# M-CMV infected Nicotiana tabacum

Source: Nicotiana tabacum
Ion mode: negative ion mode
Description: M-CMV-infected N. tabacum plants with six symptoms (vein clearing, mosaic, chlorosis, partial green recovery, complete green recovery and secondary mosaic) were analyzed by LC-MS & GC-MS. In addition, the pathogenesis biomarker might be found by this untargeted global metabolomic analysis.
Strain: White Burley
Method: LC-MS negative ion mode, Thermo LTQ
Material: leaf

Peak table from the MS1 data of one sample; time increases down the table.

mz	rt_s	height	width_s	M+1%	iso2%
805.6	333	1.7e3	3	-	-
389.6	333	1.3e3	3	-	-
683.6	333	7.0e3	4	-	-
861.0	333	4.5e3	2	-	-
763.7	333	3.8e3	3	-	-
537.6	333	3.0e3	10	-	-
801.8	333	2.3e3	4	-	-
694.6	333	2.1e3	4	-	-
312.5	333	1.7e3	3	-	-
187.2	334	5.0e3	10	-	-
615.7	334	4.5e3	2	-	-
90.0	334	4.1e3	3	-	-
969.3	334	1.9e3	3	-	-
876.7	334	6.3e3	6	67	-
725.5	334	6.0e3	2	33	-
587.4	334	6.7e3	2	-	-
817.4	334	5.8e3	6	-	-
803.7	334	5.7e3	2	-	-
920.8	334	3.8e3	2	-	-
314.8	334	2.7e3	3	-	-
703.5	334	2.4e3	3	-	-
829.6	335	5.1e3	2	-	-
729.6	335	3.9e3	2	-	-
507.2	335	3.4e3	3	-	-
806.6	335	3.3e3	5	-	-
757.7	335	2.5e3	5	-	-
85.0	335	1.7e3	15	-	-
899.2	335	1.5e3	5	-	-
747.6	335	4.3e3	7	-	-
853.5	335	4.1e3	6	41	-
673.3	335	3.0e3	7	-	-
743.7	335	2.3e3	3	-	-
370.5	335	2.3e3	6	-	-
966.8	335	2.3e3	7	-	-
742.8	335	2.1e3	3	-	-
608.8	335	1.7e3	5	-	-
469.5	336	4.4e3	3	-	-
656.2	336	4.1e3	11	-	-
861.7	336	3.6e3	8	-	-
889.6	336	2.5e3	8	-	-
